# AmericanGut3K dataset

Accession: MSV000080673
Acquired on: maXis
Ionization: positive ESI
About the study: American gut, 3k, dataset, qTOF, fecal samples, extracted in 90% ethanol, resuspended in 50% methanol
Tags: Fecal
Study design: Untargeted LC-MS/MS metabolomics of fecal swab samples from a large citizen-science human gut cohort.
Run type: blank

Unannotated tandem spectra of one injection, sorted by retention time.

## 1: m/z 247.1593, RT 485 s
98.9826 <5>
107.9659 <6>
121.0949 <8>
124.0868 <100>
125.0897 <13>
148.0858 <18>
189.1138 <6>
206.1420 <4>

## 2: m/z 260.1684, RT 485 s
90.9736 <7>
146.0587 <16>
175.0625 <5>
202.0826 <6>
231.0193 <7>
260.1646 <100>

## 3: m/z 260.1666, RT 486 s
99.1168 <9>
147.1139 <10>
175.0584 <14>
188.0728 <13>
260.1670 <100>

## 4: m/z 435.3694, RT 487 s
98.9835 <100>
109.0470 <7>
116.9973 <8>
157.0763 <6>
221.0192 <12>
221.1523 <6>
267.0859 <7>
269.1866 <8>
319.1941 <8>
433.2798 <8>

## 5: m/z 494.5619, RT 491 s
111.0826 <4>
133.0859 <2>
144.9200 <2>
269.2397 <2>
275.9226 <2>
286.8095 <2>
307.0937 <3>
352.9039 <2>
432.6863 <2>
494.5667 <100>

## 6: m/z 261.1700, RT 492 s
133.0758 <89>
147.0589 <94>
175.0656 <71>
188.0709 <100>
208.0570 <46>

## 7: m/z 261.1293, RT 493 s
87.0398 <16>
148.0719 <17>
175.0632 <68>
176.0614 <12>
188.0750 <17>
261.1279 <100>

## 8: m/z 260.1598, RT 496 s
162.0619 <20>
165.0921 <21>
175.0627 <100>
188.0703 <62>
236.7379 <35>
244.1617 <19>

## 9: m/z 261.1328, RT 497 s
143.9707 <27>
175.0689 <71>
188.0733 <14>
231.0320 <18>
235.0765 <10>
239.0134 <25>
261.1304 <100>

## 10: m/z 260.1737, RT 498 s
146.0598 <32>
175.0644 <100>
188.0728 <20>
204.8818 <18>
226.9024 <25>
240.7277 <23>

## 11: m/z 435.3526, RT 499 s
90.9755 <11>
98.9841 <100>
182.9740 <10>
191.1021 <9>
198.9956 <10>
200.0144 <11>
214.9861 <11>
266.1883 <9>
267.1698 <11>
433.2938 <20>

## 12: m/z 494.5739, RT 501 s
89.0637 <100>
98.9866 <87>
185.8931 <75>
268.3065 <52>
270.3199 <65>
407.2728 <80>
407.3701 <75>
432.2646 <57>
438.2144 <60>
451.4232 <72>

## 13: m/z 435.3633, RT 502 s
98.9831 <100>
168.9814 <8>
182.9777 <9>
195.0005 <11>
197.0126 <10>
200.9877 <8>
229.0025 <16>
253.1883 <8>
267.1708 <7>
297.1046 <8>

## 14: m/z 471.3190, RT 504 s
89.0592 <48>
228.9944 <46>
239.1129 <54>
275.0934 <55>
283.2594 <45>
354.2708 <45>
367.7088 <32>
468.3390 <45>
468.5504 <100>
469.1723 <46>

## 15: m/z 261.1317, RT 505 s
89.0387 <10>
146.0628 <21>
148.0170 <14>
161.1005 <17>
175.0618 <100>
176.0724 <11>
224.0279 <11>
231.0289 <16>
251.0866 <9>
261.1299 <95>

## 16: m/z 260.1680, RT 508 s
81.0687 <25>
142.0647 <35>
146.0613 <23>
147.0689 <18>
175.0619 <100>
217.8852 <21>
231.0274 <37>
258.1445 <32>

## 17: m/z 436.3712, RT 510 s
98.9624 <15>
98.9862 <100>
116.9952 <17>
165.9890 <9>
177.1609 <10>
182.0917 <10>
214.9819 <18>
229.9756 <9>
239.1488 <10>
249.0937 <9>

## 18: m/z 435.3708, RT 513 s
98.9843 <100>
180.9842 <7>
198.0132 <8>
198.9704 <5>
198.9904 <5>
230.1356 <5>
267.1158 <6>
415.1143 <6>
433.1654 <5>
433.2979 <22>

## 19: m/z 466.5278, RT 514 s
87.0442 <4>
133.1038 <5>
239.1512 <3>
240.1581 <4>
254.2474 <3>
300.0583 <4>
301.1237 <3>
382.3271 <4>
432.3766 <4>
466.5343 <100>

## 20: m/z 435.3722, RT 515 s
80.9725 <8>
98.9837 <100>
145.9921 <9>
197.0093 <8>
213.0044 <8>
214.9962 <9>
228.9975 <8>
247.0141 <8>
281.1026 <10>
433.2988 <24>

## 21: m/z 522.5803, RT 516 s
99.0802 <29>
101.0922 <29>
186.9363 <33>
190.9070 <100>
222.2216 <40>
275.1836 <29>
279.2226 <46>
295.8352 <36>
358.8140 <42>
436.9459 <29>

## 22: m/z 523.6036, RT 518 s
99.0835 <5>
123.1170 <6>
190.8996 <26>
212.1391 <6>
270.3150 <10>
431.2505 <8>
431.7634 <5>
463.3230 <5>
498.4486 <5>
523.6001 <100>

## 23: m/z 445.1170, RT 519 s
99.1172 <31>
184.8850 <32>
203.1715 <43>
261.2639 <35>
325.9886 <48>
359.0407 <72>
399.2405 <55>
429.0832 <50>
443.2971 <100>
443.3388 <95>

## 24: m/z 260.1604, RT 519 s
146.0629 <8>
175.0390 <10>
175.0635 <31>
188.0730 <6>
189.0739 <6>
194.9305 <8>
201.1548 <6>
246.0434 <5>
260.1642 <100>

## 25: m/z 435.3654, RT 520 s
98.9844 <100>
116.9943 <19>
141.8451 <14>
181.9815 <16>
196.9733 <17>
197.0138 <23>
213.0021 <25>
267.0808 <14>
281.1094 <19>
433.2989 <25>

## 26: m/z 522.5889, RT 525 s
190.9027 <5>
291.8356 <1>
294.2295 <1>
432.4101 <1>
461.8170 <1>
478.7390 <1>
503.3925 <2>
506.5469 <2>
520.5626 <1>
522.5957 <100>

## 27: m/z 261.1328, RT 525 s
149.1308 <19>
158.0608 <16>
175.0573 <13>
176.0759 <12>
188.0691 <12>
204.1033 <13>
231.0249 <15>
257.7799 <18>
259.1153 <15>
261.1346 <100>

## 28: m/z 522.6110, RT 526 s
184.0523 <36>
190.9021 <100>
208.9132 <57>
221.1122 <40>
270.3143 <40>
282.2858 <67>
346.0050 <48>
358.8197 <57>
405.1903 <41>
520.5742 <41>

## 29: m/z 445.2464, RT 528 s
149.0927 <6>
184.8831 <6>
210.1527 <7>
359.0314 <7>
360.3670 <9>
361.0309 <8>
399.2319 <17>
443.3178 <31>
445.2427 <100>

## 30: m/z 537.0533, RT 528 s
79.0118 <11>
157.1273 <12>
177.1085 <10>
262.1901 <10>
281.2941 <38>
282.2818 <100>
283.2863 <26>
299.3034 <16>
355.2042 <12>
452.1922 <12>

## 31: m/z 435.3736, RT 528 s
98.9840 <100>
116.9949 <29>
194.9950 <18>
196.9732 <9>
197.0123 <20>
213.0074 <15>
229.0012 <20>
267.1692 <12>
301.0768 <9>
433.2962 <29>

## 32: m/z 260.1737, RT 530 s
147.0671 <15>
157.1171 <22>
175.0617 <100>
176.0727 <17>
189.0549 <20>
205.1250 <18>
207.8723 <13>
241.0606 <16>
258.2776 <19>

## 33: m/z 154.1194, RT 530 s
153.0878 <5>
153.1406 <19>
154.0517 <12>
154.1219 <100>

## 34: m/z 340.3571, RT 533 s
111.1108 <6>
149.1308 <5>
204.0572 <5>
204.1829 <5>
228.1236 <5>
270.0399 <7>
300.2579 <7>
321.3197 <6>
338.3391 <21>
340.3538 <100>

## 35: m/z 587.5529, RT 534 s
147.0792 <4>
190.9094 <5>
233.1720 <5>
284.8224 <4>
326.2466 <4>
584.5513 <5>
585.3542 <4>
585.5332 <6>
586.0302 <8>
587.5469 <100>

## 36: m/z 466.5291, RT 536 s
89.0596 <4>
150.1387 <2>
219.2141 <2>
231.1051 <2>
242.2665 <3>
300.0557 <2>
323.2557 <2>
463.8094 <2>
464.4775 <3>
466.5348 <100>

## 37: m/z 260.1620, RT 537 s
141.0757 <8>
147.0692 <4>
148.0748 <7>
175.0479 <4>
175.0661 <11>
183.1396 <5>
260.1649 <100>

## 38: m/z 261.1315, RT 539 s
99.0797 <7>
146.0579 <10>
149.1044 <9>
151.8685 <10>
174.0500 <9>
175.0602 <38>
176.0684 <10>
232.0291 <6>
261.1287 <100>

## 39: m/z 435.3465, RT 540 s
79.0586 <9>
85.0012 <4>
98.9834 <100>
116.9927 <10>
123.1180 <6>
137.0676 <7>
156.9584 <4>
267.1643 <13>
358.2245 <5>
417.2643 <5>

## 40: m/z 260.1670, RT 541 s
107.0613 <7>
137.0351 <5>
149.0956 <5>
175.0642 <17>
186.0523 <5>
188.0728 <23>
232.1326 <4>
257.2599 <6>
258.2727 <6>
260.1638 <100>

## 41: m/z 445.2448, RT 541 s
111.0799 <13>
156.1453 <13>
184.8898 <10>
194.1135 <10>
341.1917 <12>
399.2325 <17>
435.6725 <14>
443.2513 <10>
443.3324 <61>
445.2438 <100>

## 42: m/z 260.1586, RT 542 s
120.0797 <15>
131.0731 <14>
172.0740 <12>
174.9494 <23>
175.0639 <100>
176.0662 <13>
185.8849 <15>
188.0735 <23>
205.0780 <20>
231.0413 <22>

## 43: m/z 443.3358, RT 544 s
184.8853 <8>
189.0892 <12>
225.1412 <9>
342.1985 <12>
359.6921 <48>
361.0258 <9>
440.2985 <15>
441.3227 <25>
441.3625 <14>
443.3341 <100>

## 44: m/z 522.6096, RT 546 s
168.9157 <22>
190.9005 <100>
191.8981 <17>
203.1290 <17>
223.0669 <16>
225.0437 <19>
233.1689 <16>
272.1044 <14>
308.8368 <14>
509.2721 <22>

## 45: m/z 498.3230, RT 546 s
80.9511 <6>
87.0413 <5>
98.9828 <7>
203.1254 <11>
454.3402 <5>
494.5672 <7>
495.5003 <10>
495.5699 <100>
496.5769 <11>
498.3272 <7>

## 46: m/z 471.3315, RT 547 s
123.1174 <9>
177.1073 <9>
239.1102 <9>
303.0804 <9>
325.9931 <10>
354.1117 <10>
448.3426 <10>
468.5437 <9>
469.5368 <10>
471.3284 <100>

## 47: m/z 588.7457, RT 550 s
109.0389 <63>
186.1075 <100>
197.1444 <71>
274.9286 <80>
310.3144 <96>
531.2324 <65>
551.2725 <65>
558.9382 <71>
585.3085 <86>
586.0644 <80>

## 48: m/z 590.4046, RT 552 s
117.0898 <17>
145.0822 <11>
235.1637 <11>
310.3049 <17>
478.7650 <11>
587.4875 <25>
587.5555 <100>
588.3818 <14>
588.5415 <37>
590.3985 <26>

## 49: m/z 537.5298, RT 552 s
192.1181 <14>
281.2923 <17>
282.2800 <100>
283.2961 <12>
299.3010 <29>
300.3133 <13>
371.0981 <19>
373.0798 <13>
534.5553 <14>
537.5333 <48>

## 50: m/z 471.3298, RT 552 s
87.0576 <9>
139.0489 <8>
173.1317 <6>
199.0361 <9>
241.2139 <8>
335.3237 <8>
455.3953 <6>
468.5424 <33>
469.4375 <7>
471.3285 <100>

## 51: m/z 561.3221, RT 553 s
87.0460 <17>
281.2967 <16>
282.2764 <89>
283.2795 <13>
299.3040 <15>
309.3238 <38>
310.3109 <76>
559.3797 <89>
559.5219 <21>
561.3210 <100>

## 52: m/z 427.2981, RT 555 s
125.0623 <9>
126.9404 <8>
151.0744 <8>
165.0909 <12>
167.0729 <22>
177.0983 <13>
205.1252 <8>
346.8625 <8>
411.2469 <8>
427.3015 <100>

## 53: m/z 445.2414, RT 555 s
140.0779 <9>
149.1305 <9>
399.1858 <9>
399.2295 <11>
442.9680 <10>
443.0183 <9>
443.0518 <9>
443.2209 <9>
443.3401 <59>
445.2378 <100>

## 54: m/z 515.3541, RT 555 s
87.0458 <9>
179.0185 <11>
186.9445 <9>
190.9021 <21>
285.8667 <8>
327.1823 <10>
346.0105 <9>
352.3178 <8>
513.4567 <9>
515.3529 <100>

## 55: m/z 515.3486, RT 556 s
86.0606 <9>
176.9681 <9>
180.8730 <9>
293.8296 <7>
308.8369 <12>
327.1917 <8>
431.3638 <8>
461.2433 <8>
512.4161 <7>
515.3540 <100>

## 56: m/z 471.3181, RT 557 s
121.0102 <61>
190.8999 <51>
227.7557 <49>
239.1496 <49>
293.1270 <63>
422.7307 <63>
468.3981 <78>
468.4562 <76>
468.5467 <51>
469.3293 <100>

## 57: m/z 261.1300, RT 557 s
90.9790 <12>
99.0840 <18>
105.0702 <19>
144.0770 <13>
159.0702 <10>
175.0631 <22>
188.0644 <19>
189.0760 <14>
221.1528 <10>
261.1318 <100>

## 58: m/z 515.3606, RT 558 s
87.0035 <8>
98.9844 <7>
133.0849 <13>
190.9051 <10>
191.1814 <6>
371.9940 <7>
469.3129 <9>
512.5063 <11>
513.3411 <13>
515.3573 <100>

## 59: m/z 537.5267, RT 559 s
87.0431 <11>
136.1186 <8>
168.1054 <8>
254.2831 <8>
282.2808 <100>
283.2810 <26>
299.3058 <27>
534.5571 <26>
535.5703 <16>
537.5347 <31>

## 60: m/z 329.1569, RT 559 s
133.0815 <5>
206.1205 <6>
233.1164 <7>
240.1682 <6>
255.0482 <5>
270.1913 <6>
282.2878 <10>
311.3239 <6>
327.1333 <7>
329.1558 <100>

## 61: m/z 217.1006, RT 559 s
98.1086 <11>
125.0958 <8>
156.0087 <6>
178.1010 <10>
187.1501 <5>
217.1015 <100>

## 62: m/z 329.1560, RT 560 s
131.0827 <10>
135.1152 <10>
240.7821 <11>
270.2780 <12>
283.1824 <10>
284.0884 <11>
288.8349 <9>
311.3134 <10>
327.3886 <8>
329.1557 <100>

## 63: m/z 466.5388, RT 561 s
196.2179 <2>
239.1489 <3>
242.2859 <2>
287.0097 <3>
357.0670 <2>
421.3490 <4>
423.3203 <2>
429.8221 <3>
464.2870 <3>
466.5345 <100>

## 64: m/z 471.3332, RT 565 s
222.0941 <5>
230.2546 <5>
388.3629 <6>
395.7973 <7>
414.9766 <5>
423.3330 <5>
425.3275 <5>
469.3873 <8>
469.5285 <5>
471.3263 <100>

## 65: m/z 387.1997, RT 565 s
90.9744 <5>
109.0698 <10>
139.1459 <6>
339.3401 <13>
340.3501 <5>
341.1934 <7>
342.1942 <17>
385.2468 <30>
385.2940 <20>
387.2017 <100>

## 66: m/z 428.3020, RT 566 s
99.0463 <26>
133.1086 <29>
165.0764 <23>
167.0645 <18>
193.0861 <19>
207.1059 <29>
254.0327 <30>
336.3298 <18>
414.3479 <19>
428.3056 <100>

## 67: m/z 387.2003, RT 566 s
312.1527 <5>
319.9516 <3>
341.1906 <13>
343.1970 <6>
373.0247 <5>
385.2145 <4>
385.2545 <43>
387.1978 <100>

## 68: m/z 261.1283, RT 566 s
147.0681 <9>
175.0625 <20>
189.0723 <9>
205.1260 <8>
246.0540 <5>
259.1144 <12>
261.1285 <100>

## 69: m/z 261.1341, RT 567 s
163.0625 <4>
175.0750 <8>
176.0651 <7>
176.1029 <4>
188.0709 <6>
200.1097 <4>
231.0303 <5>
261.1307 <100>

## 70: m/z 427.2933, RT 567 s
131.0831 <7>
189.0888 <6>
190.8862 <7>
239.1565 <6>
336.3236 <6>
424.4883 <6>
425.2262 <11>
425.2809 <13>
425.3141 <18>
427.2984 <100>

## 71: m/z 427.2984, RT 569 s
90.9860 <100>
219.1049 <44>
261.2011 <44>
324.3070 <86>
358.1454 <79>
371.2402 <47>
397.2289 <53>
409.3920 <56>
425.2228 <70>
425.3574 <88>

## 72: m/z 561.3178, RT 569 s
190.9017 <11>
253.0764 <8>
282.2766 <15>
294.7496 <12>
310.3103 <36>
559.2492 <9>
559.3835 <100>
559.5181 <24>
559.6118 <8>
561.3228 <79>

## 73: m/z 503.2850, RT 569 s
88.0476 <7>
117.0690 <6>
181.9224 <6>
219.1099 <5>
286.8124 <7>
335.1519 <6>
457.2802 <9>
500.1975 <7>
501.3388 <8>
503.2843 <100>

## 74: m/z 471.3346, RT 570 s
136.1198 <57>
141.0734 <51>
148.1099 <55>
255.1196 <42>
386.9920 <75>
415.2392 <62>
425.3112 <42>
468.5421 <100>
469.3237 <60>
469.5444 <49>

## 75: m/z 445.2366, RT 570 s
217.1410 <5>
306.1309 <5>
341.1992 <8>
342.1934 <5>
379.4411 <6>
399.2570 <9>
400.2226 <6>
443.2927 <15>
443.3322 <17>
445.2399 <100>

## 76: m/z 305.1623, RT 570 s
82.9423 <5>
221.8770 <12>
303.1456 <16>
303.2274 <9>
305.1577 <100>

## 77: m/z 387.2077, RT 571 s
80.9501 <33>
81.0681 <38>
189.1535 <27>
253.1119 <44>
283.1501 <55>
304.9081 <28>
339.3416 <30>
341.1854 <72>
344.1390 <28>
385.2628 <100>

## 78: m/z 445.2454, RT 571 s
107.9667 <5>
125.9752 <4>
173.0757 <6>
227.0638 <9>
236.2055 <5>
399.2384 <13>
442.3799 <10>
442.4365 <4>
443.3309 <35>
445.2418 <100>

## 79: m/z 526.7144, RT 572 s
89.0611 <7>
190.9001 <35>
191.9015 <8>
203.1812 <6>
246.1226 <7>
357.1677 <6>
357.2064 <6>
523.6019 <100>
524.5062 <7>
524.5982 <49>

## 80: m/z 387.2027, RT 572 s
118.9736 <5>
153.1192 <5>
190.8988 <8>
244.0948 <5>
263.1251 <5>
339.3302 <5>
341.1926 <8>
383.8870 <5>
385.2551 <47>
387.1987 <100>

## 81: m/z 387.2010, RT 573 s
221.1364 <5>
275.7845 <10>
285.2134 <6>
322.7251 <8>
339.3480 <10>
341.1970 <12>
385.1890 <6>
385.2526 <45>
385.2883 <14>
387.2016 <100>

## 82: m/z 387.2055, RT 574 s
90.9734 <24>
99.0796 <20>
219.1401 <20>
223.0571 <18>
299.1850 <18>
338.3285 <20>
342.2045 <24>
371.2180 <33>
385.2549 <100>
385.2932 <80>

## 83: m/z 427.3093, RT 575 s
87.0430 <6>
117.0872 <5>
165.0924 <23>
177.0900 <6>
284.8178 <6>
367.1662 <6>
369.9151 <7>
371.1628 <7>
425.3100 <13>
427.3033 <100>

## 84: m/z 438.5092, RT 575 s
89.0577 <9>
98.9832 <33>
121.0989 <10>
135.1228 <9>
190.9003 <9>
194.1208 <9>
379.1969 <9>
381.1577 <9>
423.1693 <10>
438.5032 <100>

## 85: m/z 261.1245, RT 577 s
107.9709 <21>
130.0692 <21>
147.0686 <30>
175.0592 <100>
179.1206 <18>
188.0680 <26>
220.7612 <23>
227.1393 <24>
243.8856 <20>
245.0613 <35>

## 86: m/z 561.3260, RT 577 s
87.0371 <10>
146.1102 <7>
282.2816 <37>
310.3153 <31>
327.3390 <7>
383.0084 <7>
393.2002 <8>
559.3806 <100>
559.5188 <32>
561.3192 <94>

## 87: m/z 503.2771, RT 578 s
95.0854 <6>
214.1006 <8>
291.9990 <7>
292.2259 <6>
318.2875 <7>
338.3570 <6>
399.2260 <10>
457.3010 <15>
501.3457 <13>
503.2823 <100>

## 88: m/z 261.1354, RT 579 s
132.0413 <79>
139.0386 <65>
175.0642 <83>
176.0653 <100>
189.0934 <85>

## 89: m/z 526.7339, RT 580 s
188.9049 <7>
190.0417 <6>
190.9001 <17>
191.8934 <7>
283.2424 <6>
311.2510 <7>
411.1619 <7>
522.5154 <7>
523.5997 <100>
524.6100 <28>

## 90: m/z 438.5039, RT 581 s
85.1019 <8>
87.0359 <7>
93.0747 <8>
138.9003 <7>
156.0782 <7>
195.1326 <13>
227.2027 <8>
390.1717 <7>
394.3199 <7>
438.5016 <100>

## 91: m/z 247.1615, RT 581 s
124.0866 <100>
124.1671 <6>
148.0811 <5>
162.9091 <5>
165.1157 <8>
166.1003 <4>
189.1129 <10>
206.1383 <11>
207.1301 <4>

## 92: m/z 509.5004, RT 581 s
133.0848 <19>
218.9249 <11>
253.2609 <26>
254.2471 <44>
255.2486 <11>
281.2940 <25>
282.2837 <62>
299.3052 <23>
311.3103 <14>
509.5080 <100>

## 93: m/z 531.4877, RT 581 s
108.0822 <10>
117.0958 <7>
135.1061 <13>
224.8994 <10>
291.2180 <10>
399.2654 <9>
404.1035 <9>
517.3217 <9>
528.5370 <7>
531.4803 <100>

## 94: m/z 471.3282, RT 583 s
209.9208 <6>
219.8870 <5>
399.0997 <4>
425.2857 <4>
468.2682 <5>
468.3557 <5>
468.5431 <8>
469.0923 <5>
469.3327 <7>
471.3268 <100>

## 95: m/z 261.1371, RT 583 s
133.0637 <57>
175.0611 <100>
188.0689 <75>
222.1300 <73>

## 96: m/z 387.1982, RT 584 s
82.9461 <4>
87.0464 <5>
269.1221 <3>
283.2643 <5>
311.1633 <4>
323.3337 <4>
341.2026 <4>
371.2236 <4>
385.2565 <40>
387.1975 <100>

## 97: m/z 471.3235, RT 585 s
133.0859 <12>
140.9047 <7>
154.0711 <8>
251.8996 <7>
369.2327 <7>
428.8653 <9>
429.3347 <10>
451.3315 <7>
468.5298 <7>
471.3271 <100>

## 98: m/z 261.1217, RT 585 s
116.9706 <40>
147.0742 <66>
175.0694 <100>
176.0728 <85>
180.0906 <47>
188.0679 <68>
190.0750 <51>
217.0332 <49>
259.1331 <43>
259.1964 <72>

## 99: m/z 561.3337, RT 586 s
119.0857 <6>
310.3092 <10>
431.4608 <6>
457.3033 <6>
476.9620 <6>
536.3573 <11>
558.3716 <6>
559.3809 <100>
559.5154 <29>
561.3262 <81>

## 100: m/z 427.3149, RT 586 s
90.9741 <17>
137.0966 <8>
165.0948 <8>
190.8978 <6>
201.1624 <8>
258.8871 <11>
425.1677 <7>
425.2868 <13>
425.3436 <12>
427.3099 <100>

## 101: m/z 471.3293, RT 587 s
162.9045 <5>
177.1157 <5>
185.0408 <5>
189.0990 <7>
335.9755 <7>
467.5487 <5>
468.5414 <11>
469.3428 <5>
469.3827 <10>
471.3296 <100>

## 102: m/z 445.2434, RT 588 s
162.9999 <4>
367.2738 <5>
399.2327 <11>
400.2370 <6>
414.3049 <4>
429.8312 <5>
443.1396 <6>
443.2947 <11>
443.3354 <25>
445.2374 <100>

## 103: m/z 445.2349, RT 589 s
117.0911 <9>
226.1187 <9>
341.1848 <15>
355.8085 <8>
399.2383 <22>
400.2392 <16>
429.0876 <9>
443.3036 <57>
443.3298 <67>
445.2405 <100>

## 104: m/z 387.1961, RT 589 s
82.9446 <7>
216.9229 <4>
331.1452 <3>
341.1910 <30>
371.2186 <4>
383.7308 <4>
385.1537 <6>
385.2560 <18>
385.2922 <9>
387.1984 <100>

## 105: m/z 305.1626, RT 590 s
80.9491 <98>
143.0818 <88>
188.1389 <93>
212.2488 <55>
225.1743 <69>
303.1354 <100>
303.1726 <40>

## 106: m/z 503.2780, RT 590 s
121.0243 <5>
217.0846 <5>
232.9415 <7>
240.9630 <6>
257.1417 <9>
399.2169 <8>
446.2328 <5>
457.2705 <9>
501.3315 <7>
503.2817 <100>

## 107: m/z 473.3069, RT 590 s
102.0684 <8>
135.0028 <6>
170.8328 <9>
409.2545 <7>
425.3273 <9>
456.3413 <8>
471.2185 <6>
471.2782 <8>
471.3307 <100>
473.3053 <30>

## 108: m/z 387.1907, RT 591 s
80.9470 <37>
90.9781 <53>
128.0833 <37>
253.8111 <39>
310.1414 <42>
339.3388 <36>
341.1919 <96>
384.2788 <37>
385.2493 <100>
385.2841 <62>

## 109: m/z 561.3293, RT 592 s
123.1068 <7>
214.0103 <6>
252.8731 <7>
259.0479 <6>
282.2784 <12>
558.4066 <10>
559.3842 <94>
559.5167 <45>
559.7590 <6>
561.3243 <100>

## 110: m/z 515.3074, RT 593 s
87.0456 <76>
101.0642 <76>
186.9508 <73>
190.9026 <97>
308.9517 <70>
321.2028 <59>
469.2990 <87>
512.3018 <62>
512.5037 <100>
512.9656 <62>

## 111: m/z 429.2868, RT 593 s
90.9762 <17>
119.0844 <7>
140.1149 <6>
189.0874 <10>
246.9749 <7>
258.9926 <8>
310.7174 <6>
425.3195 <6>
427.3049 <100>
429.2859 <78>

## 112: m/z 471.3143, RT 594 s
85.0983 <37>
90.9827 <59>
145.1013 <38>
203.0955 <38>
267.1151 <38>
300.7860 <38>
304.9716 <43>
457.3148 <63>
468.2986 <38>
468.5487 <100>

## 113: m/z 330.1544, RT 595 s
98.9828 <42>
173.0585 <28>
182.0621 <36>
207.1283 <27>
216.9545 <23>
255.9149 <37>
283.1512 <27>
294.9584 <54>
307.9691 <23>
330.1586 <100>

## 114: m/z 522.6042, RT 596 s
175.1311 <1>
218.9154 <2>
235.8200 <1>
263.1778 <1>
270.3102 <3>
325.1790 <2>
416.5032 <2>
437.1210 <1>
510.8598 <2>
522.5970 <100>

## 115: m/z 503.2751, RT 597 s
88.0448 <7>
226.2582 <7>
344.1708 <6>
415.2248 <7>
447.2420 <7>
457.2774 <10>
458.2759 <10>
458.4230 <9>
460.9727 <7>
503.2801 <100>

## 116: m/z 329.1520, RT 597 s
159.9616 <48>
162.9064 <55>
184.8895 <82>
205.9458 <50>
225.1124 <48>
233.9020 <52>
282.1379 <70>
283.1458 <48>
327.1777 <72>
327.3786 <100>

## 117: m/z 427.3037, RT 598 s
90.9777 <10>
148.9266 <4>
165.0123 <5>
319.2993 <9>
361.0467 <5>
380.2963 <10>
391.1776 <5>
407.3710 <5>
424.4883 <4>
427.2997 <100>

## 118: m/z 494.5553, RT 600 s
107.0832 <71>
119.0842 <69>
158.9637 <71>
199.0958 <74>
293.1573 <86>
296.8068 <67>
375.2338 <71>
453.3358 <100>
454.0833 <90>
492.2799 <64>
